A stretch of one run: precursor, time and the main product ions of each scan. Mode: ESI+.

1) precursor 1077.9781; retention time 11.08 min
add_peak(521.454, 36)
add_peak(522.449, 6)
add_peak(522.471, 13)
add_peak(523.470, 143)
add_peak(524.473, 147)
add_peak(547.473, 125)
add_peak(548.478, 125)
add_peak(549.486, 34)
add_peak(550.490, 55)
add_peak(551.503, 95)
add_peak(552.503, 83)
add_peak(575.501, 60)
add_peak(575.526, 10)
add_peak(576.510, 62)
add_peak(577.516, 61)
add_peak(578.527, 50)
add_peak(580.553, 9)
add_peak(603.532, 17)
add_peak(673.612, 10)
add_peak(709.571, 30)
add_peak(759.543, 7)
add_peak(778.704, 12)
add_peak(786.695, 6)
add_peak(803.701, 15)
add_peak(804.704, 38)
add_peak(821.746, 22)
add_peak(832.744, 13)
add_peak(992.849, 12)
add_peak(1000.798, 23)
add_peak(1030.833, 8)
add_peak(1042.908, 7)
add_peak(1060.904, 6)
add_peak(1060.922, 21)
add_peak(1060.953, 6)
add_peak(1074.528, 12)
add_peak(1077.974, 999)

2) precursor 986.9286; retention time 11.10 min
add_peak(577.516, 32)
add_peak(599.505, 156)
add_peak(600.504, 504)
add_peak(601.514, 580)
add_peak(602.522, 106)
add_peak(603.534, 157)
add_peak(628.536, 33)
add_peak(629.542, 44)
add_peak(661.606, 35)
add_peak(662.624, 32)
add_peak(685.608, 66)
add_peak(686.619, 183)
add_peak(687.627, 715)
add_peak(688.633, 636)
add_peak(689.638, 999)
add_peak(690.647, 103)
add_peak(691.647, 137)
add_peak(713.640, 67)
add_peak(715.662, 40)
add_peak(951.867, 80)
add_peak(969.874, 640)

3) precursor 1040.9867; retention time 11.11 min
add_peak(59.064, 51)
add_peak(74.100, 37)
add_peak(264.251, 31)
add_peak(264.269, 31)
add_peak(264.277, 31)
add_peak(502.495, 177)
add_peak(504.513, 170)
add_peak(522.505, 71)
add_peak(522.527, 120)
add_peak(546.526, 59)
add_peak(603.532, 46)
add_peak(756.726, 121)
add_peak(758.739, 798)
add_peak(760.757, 421)
add_peak(776.746, 141)
add_peak(778.765, 106)
add_peak(784.742, 999)
add_peak(784.775, 343)
add_peak(786.759, 354)
add_peak(802.755, 80)
add_peak(802.773, 125)
add_peak(804.779, 36)
add_peak(812.786, 54)
add_peak(1023.896, 141)
add_peak(1023.936, 40)

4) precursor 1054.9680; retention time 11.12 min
add_peak(88.114, 102)
add_peak(772.754, 113)
add_peak(774.798, 12)
add_peak(786.785, 9)
add_peak(798.788, 12)
add_peak(972.875, 10)
add_peak(1037.975, 7)
add_peak(1054.974, 999)

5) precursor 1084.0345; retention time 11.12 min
add_peak(782.741, 93)
add_peak(784.753, 466)
add_peak(786.769, 232)
add_peak(804.786, 30)
add_peak(810.771, 128)
add_peak(812.782, 60)
add_peak(1067.008, 999)

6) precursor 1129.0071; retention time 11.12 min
add_peak(261.221, 21)
add_peak(547.475, 24)
add_peak(549.487, 35)
add_peak(551.504, 30)
add_peak(573.489, 162)
add_peak(575.503, 179)
add_peak(577.517, 150)
add_peak(599.505, 151)
add_peak(601.518, 113)
add_peak(603.533, 53)
add_peak(829.726, 97)
add_peak(837.732, 38)
add_peak(855.743, 598)
add_peak(857.760, 44)
add_peak(883.771, 24)
add_peak(1111.987, 21)
add_peak(1129.009, 999)

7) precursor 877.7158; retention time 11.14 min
add_peak(576.505, 67)
add_peak(577.518, 619)
add_peak(578.523, 999)
add_peak(579.526, 33)
add_peak(580.529, 42)
add_peak(603.534, 347)
add_peak(604.536, 711)
add_peak(606.549, 33)
add_peak(860.775, 42)
add_peak(877.713, 123)

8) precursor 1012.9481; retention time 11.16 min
add_peak(88.113, 64)
add_peak(245.228, 36)
add_peak(339.282, 58)
add_peak(597.482, 42)
add_peak(598.488, 42)
add_peak(599.506, 118)
add_peak(600.512, 42)
add_peak(601.519, 433)
add_peak(602.511, 35)
add_peak(603.532, 392)
add_peak(605.557, 35)
add_peak(625.529, 36)
add_peak(627.533, 110)
add_peak(654.550, 130)
add_peak(655.525, 37)
add_peak(661.605, 41)
add_peak(662.621, 113)
add_peak(663.610, 118)
add_peak(683.599, 45)
add_peak(687.646, 60)
add_peak(688.637, 51)
add_peak(689.639, 72)
add_peak(691.669, 68)
add_peak(711.622, 38)
add_peak(712.628, 163)
add_peak(713.640, 999)
add_peak(714.660, 102)
add_peak(715.660, 661)
add_peak(716.669, 58)
add_peak(717.654, 58)
add_peak(994.888, 36)
add_peak(995.898, 915)
add_peak(1009.695, 36)

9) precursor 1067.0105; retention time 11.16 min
add_peak(100.112, 36)
add_peak(502.500, 17)
add_peak(504.507, 25)
add_peak(520.503, 43)
add_peak(522.542, 26)
add_peak(578.538, 18)
add_peak(698.568, 119)
add_peak(782.718, 53)
add_peak(782.749, 21)
add_peak(784.761, 387)
add_peak(786.763, 185)
add_peak(802.769, 96)
add_peak(802.798, 21)
add_peak(810.755, 37)
add_peak(810.777, 112)
add_peak(828.781, 43)
add_peak(965.859, 88)
add_peak(981.825, 24)
add_peak(981.851, 47)
add_peak(1066.995, 999)

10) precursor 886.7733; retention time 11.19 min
add_peak(327.295, 49)
add_peak(573.504, 87)
add_peak(575.505, 206)
add_peak(577.523, 195)
add_peak(587.505, 737)
add_peak(589.518, 999)
add_peak(589.567, 66)
add_peak(591.482, 88)
add_peak(591.514, 33)
add_peak(591.537, 44)
add_peak(599.487, 243)
add_peak(599.508, 210)
add_peak(601.523, 742)
add_peak(601.557, 66)
add_peak(603.524, 89)
add_peak(603.549, 44)
add_peak(613.470, 134)
add_peak(615.500, 67)
add_peak(615.537, 90)
add_peak(629.553, 91)
add_peak(869.734, 436)
add_peak(869.766, 160)

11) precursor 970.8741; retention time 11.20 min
add_peak(88.114, 64)
add_peak(116.144, 5)
add_peak(575.502, 37)
add_peak(599.501, 12)
add_peak(601.501, 12)
add_peak(603.531, 33)
add_peak(604.520, 7)
add_peak(669.602, 28)
add_peak(670.597, 11)
add_peak(670.619, 48)
add_peak(671.588, 27)
add_peak(671.629, 140)
add_peak(672.634, 75)
add_peak(672.671, 9)
add_peak(673.643, 111)
add_peak(675.669, 15)
add_peak(683.586, 10)
add_peak(687.629, 23)
add_peak(688.619, 15)
add_peak(688.654, 5)
add_peak(697.559, 8)
add_peak(697.584, 17)
add_peak(697.616, 31)
add_peak(697.656, 8)
add_peak(699.652, 46)
add_peak(953.872, 74)
add_peak(953.901, 23)
add_peak(970.873, 999)

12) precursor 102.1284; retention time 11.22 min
add_peak(58.069, 267)
add_peak(60.048, 334)
add_peak(60.085, 149)
add_peak(72.083, 54)
add_peak(74.099, 198)
add_peak(102.130, 999)

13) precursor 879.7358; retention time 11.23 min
add_peak(575.507, 14)
add_peak(577.518, 55)
add_peak(578.523, 116)
add_peak(579.531, 112)
add_peak(580.534, 117)
add_peak(591.586, 12)
add_peak(592.562, 12)
add_peak(597.492, 17)
add_peak(599.504, 5)
add_peak(601.511, 6)
add_peak(603.522, 13)
add_peak(604.531, 12)
add_peak(604.554, 13)
add_peak(605.550, 89)
add_peak(606.556, 142)
add_peak(606.609, 6)
add_peak(607.560, 5)
add_peak(634.625, 6)
add_peak(862.822, 17)
add_peak(876.915, 5)
add_peak(877.038, 7)
add_peak(879.740, 999)

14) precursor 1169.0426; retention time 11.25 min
add_peak(261.225, 71)
add_peak(275.230, 65)
add_peak(525.464, 48)
add_peak(573.509, 61)
add_peak(575.494, 105)
add_peak(577.512, 112)
add_peak(587.503, 158)
add_peak(589.505, 114)
add_peak(591.532, 301)
add_peak(599.507, 272)
add_peak(601.513, 417)
add_peak(603.542, 209)
add_peak(613.510, 75)
add_peak(613.526, 110)
add_peak(615.533, 286)
add_peak(617.545, 65)
add_peak(840.813, 68)
add_peak(851.729, 106)
add_peak(867.742, 136)
add_peak(869.755, 999)
add_peak(869.805, 77)
add_peak(870.051, 46)
add_peak(871.762, 138)
add_peak(871.784, 82)
add_peak(871.813, 46)
add_peak(881.709, 46)
add_peak(881.748, 193)
add_peak(883.775, 139)
add_peak(886.784, 46)
add_peak(888.739, 47)
add_peak(888.792, 54)
add_peak(895.777, 849)
add_peak(897.823, 78)
add_peak(1067.870, 153)
add_peak(1070.030, 68)
add_peak(1152.026, 120)

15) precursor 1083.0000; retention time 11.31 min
add_peak(88.116, 132)
add_peak(518.537, 21)
add_peak(689.636, 24)
add_peak(800.781, 39)
add_peak(800.809, 13)
add_peak(881.736, 27)
add_peak(1023.814, 44)
add_peak(1083.005, 999)

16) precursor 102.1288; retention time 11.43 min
add_peak(58.069, 286)
add_peak(60.049, 351)
add_peak(60.085, 155)
add_peak(72.084, 55)
add_peak(74.099, 199)
add_peak(102.129, 999)

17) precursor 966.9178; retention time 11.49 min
add_peak(88.114, 12)
add_peak(552.510, 13)
add_peak(577.507, 25)
add_peak(577.528, 78)
add_peak(578.521, 36)
add_peak(579.524, 76)
add_peak(580.519, 145)
add_peak(581.532, 103)
add_peak(606.559, 14)
add_peak(607.564, 42)
add_peak(609.560, 28)
add_peak(636.579, 14)
add_peak(637.603, 50)
add_peak(663.629, 126)
add_peak(664.621, 56)
add_peak(665.612, 15)
add_peak(665.635, 59)
add_peak(666.638, 167)
add_peak(667.611, 15)
add_peak(667.638, 63)
add_peak(689.640, 93)
add_peak(690.661, 27)
add_peak(691.616, 15)
add_peak(691.646, 68)
add_peak(692.656, 114)
add_peak(692.674, 17)
add_peak(692.713, 20)
add_peak(693.659, 102)
add_peak(693.703, 25)
add_peak(694.668, 10)
add_peak(720.681, 15)
add_peak(881.731, 17)
add_peak(881.764, 22)
add_peak(884.776, 67)
add_peak(962.912, 18)
add_peak(966.926, 999)

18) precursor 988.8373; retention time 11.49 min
add_peak(575.504, 51)
add_peak(603.535, 687)
add_peak(631.567, 34)
add_peak(661.614, 31)
add_peak(687.631, 91)
add_peak(689.644, 999)
add_peak(691.661, 83)
add_peak(715.661, 44)
add_peak(971.902, 50)

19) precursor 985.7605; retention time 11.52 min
add_peak(102.131, 148)
add_peak(605.533, 52)
add_peak(903.730, 999)
add_peak(985.764, 879)

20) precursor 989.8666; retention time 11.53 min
add_peak(575.502, 78)
add_peak(576.505, 94)
add_peak(603.536, 361)
add_peak(604.538, 548)
add_peak(687.628, 53)
add_peak(688.631, 119)
add_peak(689.645, 487)
add_peak(690.648, 999)
add_peak(691.657, 88)
add_peak(692.665, 175)
add_peak(715.661, 44)
add_peak(716.663, 115)
add_peak(718.678, 44)
add_peak(972.906, 49)

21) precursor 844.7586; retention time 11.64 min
add_peak(261.219, 43)
add_peak(263.232, 39)
add_peak(523.456, 49)
add_peak(545.453, 270)
add_peak(547.468, 999)
add_peak(549.484, 289)
add_peak(571.473, 195)
add_peak(573.489, 524)
add_peak(575.501, 50)
add_peak(599.503, 454)
add_peak(601.519, 130)
add_peak(809.706, 68)
add_peak(827.711, 302)

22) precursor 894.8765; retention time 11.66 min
add_peak(262.253, 113)
add_peak(264.271, 62)
add_peak(523.474, 48)
add_peak(537.522, 53)
add_peak(549.492, 40)
add_peak(551.502, 92)
add_peak(565.555, 70)
add_peak(573.492, 39)
add_peak(575.504, 31)
add_peak(593.589, 58)
add_peak(597.486, 200)
add_peak(599.500, 126)
add_peak(612.609, 154)
add_peak(614.620, 43)
add_peak(621.476, 38)
add_peak(621.613, 999)
add_peak(623.505, 32)
add_peak(635.593, 35)
add_peak(649.646, 264)
add_peak(859.716, 55)
add_peak(877.730, 121)
add_peak(877.859, 123)

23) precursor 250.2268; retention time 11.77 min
add_peak(88.110, 30)
add_peak(107.065, 31)
add_peak(123.077, 24)
add_peak(124.088, 414)
add_peak(166.133, 482)
add_peak(167.156, 19)
add_peak(204.135, 21)
add_peak(208.112, 21)
add_peak(208.181, 558)
add_peak(215.134, 26)
add_peak(233.179, 22)
add_peak(250.227, 999)

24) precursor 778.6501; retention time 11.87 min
add_peak(116.145, 169)
add_peak(193.010, 34)
add_peak(221.049, 183)
add_peak(237.043, 65)
add_peak(461.294, 102)
add_peak(473.325, 220)
add_peak(489.337, 41)
add_peak(561.476, 49)
add_peak(725.602, 70)
add_peak(725.624, 58)
add_peak(731.591, 48)
add_peak(743.621, 999)
add_peak(761.629, 64)
add_peak(778.654, 667)

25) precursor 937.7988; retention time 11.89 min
add_peak(59.065, 11)
add_peak(578.519, 17)
add_peak(615.480, 8)
add_peak(654.527, 9)
add_peak(852.704, 77)
add_peak(852.752, 10)
add_peak(855.738, 147)
add_peak(855.769, 25)
add_peak(877.727, 32)
add_peak(879.745, 268)
add_peak(893.736, 15)
add_peak(937.812, 999)

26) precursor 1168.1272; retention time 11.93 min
add_peak(264.268, 70)
add_peak(586.574, 36)
add_peak(612.625, 55)
add_peak(614.617, 110)
add_peak(782.740, 249)
add_peak(810.762, 49)
add_peak(810.786, 35)
add_peak(866.835, 161)
add_peak(868.850, 738)
add_peak(870.867, 463)
add_peak(884.862, 36)
add_peak(894.857, 611)
add_peak(896.872, 197)
add_peak(1002.789, 62)
add_peak(1060.880, 32)
add_peak(1086.866, 49)
add_peak(1151.103, 999)

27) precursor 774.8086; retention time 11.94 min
add_peak(71.084, 16)
add_peak(85.104, 23)
add_peak(88.109, 17)
add_peak(97.106, 32)
add_peak(97.118, 12)
add_peak(99.122, 15)
add_peak(111.122, 20)
add_peak(125.134, 43)
add_peak(139.149, 11)
add_peak(153.169, 20)
add_peak(167.186, 16)
add_peak(169.194, 16)
add_peak(195.214, 17)
add_peak(221.240, 18)
add_peak(225.181, 26)
add_peak(237.266, 14)
add_peak(245.221, 34)
add_peak(263.236, 98)
add_peak(281.244, 27)
add_peak(281.314, 21)
add_peak(300.293, 43)
add_peak(365.415, 18)
add_peak(395.391, 31)
add_peak(405.453, 13)
add_peak(445.190, 20)
add_peak(475.522, 312)
add_peak(475.546, 78)
add_peak(477.535, 75)
add_peak(492.555, 71)
add_peak(501.551, 21)
add_peak(520.571, 35)
add_peak(659.608, 16)
add_peak(757.747, 26)
add_peak(757.765, 94)
add_peak(757.808, 86)
add_peak(774.808, 999)

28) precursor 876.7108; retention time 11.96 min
add_peak(575.504, 66)
add_peak(576.507, 64)
add_peak(577.518, 999)
add_peak(578.523, 43)
add_peak(579.527, 57)
add_peak(602.521, 49)
add_peak(603.533, 637)
add_peak(859.769, 41)
add_peak(876.716, 32)

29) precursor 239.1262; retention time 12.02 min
add_peak(59.052, 104)
add_peak(77.038, 100)
add_peak(77.045, 62)
add_peak(84.083, 111)
add_peak(91.055, 41)
add_peak(105.035, 422)
add_peak(110.023, 60)
add_peak(119.086, 31)
add_peak(127.052, 88)
add_peak(155.084, 71)
add_peak(163.076, 999)
add_peak(170.080, 37)
add_peak(180.980, 86)
add_peak(197.094, 329)
add_peak(197.129, 60)

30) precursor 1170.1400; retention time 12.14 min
add_peak(614.625, 56)
add_peak(784.749, 81)
add_peak(868.844, 326)
add_peak(870.863, 657)
add_peak(872.880, 70)
add_peak(896.881, 405)
add_peak(898.889, 36)
add_peak(1153.116, 999)
add_peak(1170.124, 54)

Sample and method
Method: positive ion mode
Run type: pooled QC
Dataset: Metabolomics Workbench ST000675 - GNPS - Effects of rosiglitazone treatment on lipid composition
Repository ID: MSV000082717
